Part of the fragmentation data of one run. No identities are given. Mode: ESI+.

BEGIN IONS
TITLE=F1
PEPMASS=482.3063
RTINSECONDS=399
151.1900 105
244.0836 155
259.2856 98
274.2641 129
283.2618 999
284.2674 155
308.2860 104
402.3536 211
461.2419 180
480.2896 104
END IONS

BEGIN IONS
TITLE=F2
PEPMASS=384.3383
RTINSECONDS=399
154.0941 344
182.0804 318
201.0606 324
231.1075 318
283.2265 344
283.2643 999
319.1364 357
324.3379 298
325.1988 363
336.9903 350
END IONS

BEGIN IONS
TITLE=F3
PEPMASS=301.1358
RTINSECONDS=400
149.1314 660
185.1331 589
239.1341 660
245.0767 553
260.1418 803
263.0809 607
263.2230 767
283.2491 607
294.8552 999
299.3596 785
END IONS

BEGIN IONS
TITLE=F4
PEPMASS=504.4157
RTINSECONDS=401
102.0883 385
121.0968 392
201.1536 392
203.0947 364
245.1399 385
301.1357 392
311.2940 999
371.1685 542
407.3332 385
442.1480 671
END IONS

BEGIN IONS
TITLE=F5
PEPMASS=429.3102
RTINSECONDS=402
95.0887 333
129.0242 352
149.0950 301
173.0687 333
282.8106 378
298.2813 352
309.2805 999
310.2842 474
310.3863 378
324.3259 474
END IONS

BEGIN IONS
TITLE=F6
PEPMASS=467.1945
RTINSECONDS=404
97.0659 753
192.0235 819
199.1153 720
219.1719 737
383.1527 851
411.7209 999
424.1732 966
426.9760 917
443.1913 753
461.8151 769
END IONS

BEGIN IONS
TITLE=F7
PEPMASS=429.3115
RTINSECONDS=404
97.0992 172
107.0892 176
123.1182 186
309.2769 426
310.3092 243
324.3280 999
325.3311 419
368.9230 190
384.2170 243
427.3894 390
END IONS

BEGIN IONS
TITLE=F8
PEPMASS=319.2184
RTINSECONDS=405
121.1342 95
209.1471 83
226.1720 114
251.1808 86
317.1804 74
319.2227 999
END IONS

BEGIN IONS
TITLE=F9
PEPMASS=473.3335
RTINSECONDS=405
170.0889 641
235.7785 850
265.1644 611
270.9222 731
346.2570 611
347.1650 641
433.1425 879
443.1913 835
446.5413 596
471.3556 999
END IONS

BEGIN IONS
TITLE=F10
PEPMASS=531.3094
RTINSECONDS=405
133.0865 566
142.9421 684
222.1580 433
283.1753 519
371.1590 566
451.3629 999
452.3733 566
461.2892 441
529.3254 645
529.6708 543
END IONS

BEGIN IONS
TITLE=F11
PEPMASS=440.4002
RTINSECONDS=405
171.1002 530
257.8040 567
283.2727 518
305.2395 542
336.1981 629
367.2048 740
371.1609 999
414.7311 629
430.3221 567
438.2432 740
END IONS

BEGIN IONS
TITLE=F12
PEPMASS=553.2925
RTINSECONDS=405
170.1460 127
219.1365 124
473.3444 999
474.3518 307
481.2718 149
507.2974 132
509.9862 132
529.2403 138
535.9971 135
551.3675 248
END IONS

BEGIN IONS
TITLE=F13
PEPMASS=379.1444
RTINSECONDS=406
128.0023 494
149.0976 458
249.1441 446
301.2365 602
319.2256 421
346.2275 421
363.3136 614
366.9647 446
377.1808 566
377.2242 999
END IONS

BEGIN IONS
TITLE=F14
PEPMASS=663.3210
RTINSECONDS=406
142.9409 485
239.0877 485
265.1044 401
266.0955 583
371.1563 500
543.3787 999
600.2825 424
627.4324 454
656.4366 477
661.4095 553
END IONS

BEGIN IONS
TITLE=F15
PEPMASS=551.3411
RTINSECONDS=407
153.0164 143
355.2403 158
418.2163 158
465.2520 165
473.3449 999
474.3935 172
486.0782 147
512.7544 168
519.8431 204
549.3655 340
END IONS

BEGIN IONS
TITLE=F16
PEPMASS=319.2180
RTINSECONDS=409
133.9031 571
142.8671 143
191.1501 841
196.0880 507
273.2498 698
305.1837 381
317.2086 999
END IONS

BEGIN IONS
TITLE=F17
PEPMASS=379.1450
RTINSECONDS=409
95.0857 768
163.8116 910
202.9531 857
281.1596 732
290.7990 749
298.0630 963
319.1328 892
367.2313 768
376.8904 999
377.2245 821
END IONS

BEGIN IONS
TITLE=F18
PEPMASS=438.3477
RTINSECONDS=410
110.0588 732
114.0980 455
132.1026 999
178.0951 534
203.2166 435
309.2785 494
337.9148 544
340.3155 475
386.6977 475
399.2043 455
END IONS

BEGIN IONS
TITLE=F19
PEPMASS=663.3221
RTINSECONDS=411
167.1089 80
184.0717 200
184.9949 81
292.1578 103
309.1373 84
364.2428 88
544.3872 292
583.4386 116
642.9004 85
663.3300 999
END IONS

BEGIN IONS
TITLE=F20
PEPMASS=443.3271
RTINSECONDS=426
247.8576 602
255.1901 602
299.2671 643
326.3193 588
357.2049 670
359.8882 876
383.1879 999
385.1759 725
409.2732 643
409.7521 629
END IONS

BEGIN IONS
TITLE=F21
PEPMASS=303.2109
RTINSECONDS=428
130.0845 171
145.0869 999
146.0945 252
159.1355 366
163.0967 341
201.1490 268
282.8979 138
283.2964 227
286.1848 97
301.2986 374
END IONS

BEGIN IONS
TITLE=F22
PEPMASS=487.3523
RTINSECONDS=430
241.2469 769
304.1522 769
320.3967 807
325.2027 942
337.0966 807
355.6607 826
395.1871 903
445.1463 788
467.3753 865
471.5368 999
END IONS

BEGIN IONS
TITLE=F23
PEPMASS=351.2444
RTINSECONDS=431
131.0899 886
201.0411 818
204.0323 590
255.1585 500
267.1616 818
295.2866 795
297.1020 999
313.3018 659
331.2932 932
331.8912 636
END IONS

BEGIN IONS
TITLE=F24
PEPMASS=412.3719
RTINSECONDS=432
166.1303 200
236.1790 177
252.8775 204
255.0216 181
311.2216 231
311.2941 999
312.2993 384
333.2521 188
343.2229 188
395.3965 207
END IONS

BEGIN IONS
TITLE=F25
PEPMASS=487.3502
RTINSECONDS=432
175.1435 737
199.0704 884
253.2099 819
351.2599 819
365.8482 802
399.4238 999
433.6769 737
440.2213 769
453.2880 835
482.4557 786
END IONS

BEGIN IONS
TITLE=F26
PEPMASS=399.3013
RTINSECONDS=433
187.1428 749
283.2709 949
296.2961 799
311.2943 999
312.2935 683
326.9348 916
353.1799 832
353.8722 733
365.2469 899
397.1874 783
END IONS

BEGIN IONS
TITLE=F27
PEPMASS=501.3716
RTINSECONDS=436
189.0893 244
225.1257 244
230.0680 250
385.2519 255
421.1358 239
453.7075 298
479.9412 282
499.1672 436
499.2428 383
501.3766 999
END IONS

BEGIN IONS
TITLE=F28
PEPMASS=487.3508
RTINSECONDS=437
83.0375 763
316.8861 763
369.7185 583
399.0935 611
421.7400 694
427.3213 624
445.9482 763
460.4002 652
465.2637 694
477.7848 999
END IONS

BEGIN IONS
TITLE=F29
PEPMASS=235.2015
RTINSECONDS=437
99.9181 662
107.0954 489
135.0548 999
137.1283 510
161.1338 587
185.2254 554
191.1818 554
193.1974 608
217.1949 912
218.1907 793
END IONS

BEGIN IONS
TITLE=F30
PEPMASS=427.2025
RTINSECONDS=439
109.1006 56
311.3065 110
329.2203 61
385.1817 251
391.3148 54
419.2464 54
424.7702 56
425.3518 60
425.4268 81
427.2080 999
END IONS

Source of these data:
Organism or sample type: Homo sapiens
Mass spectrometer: maXis
Material: skin swab
Method: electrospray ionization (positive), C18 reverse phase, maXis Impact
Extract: ethanol-water (1:1)
Clinical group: healthy
Study: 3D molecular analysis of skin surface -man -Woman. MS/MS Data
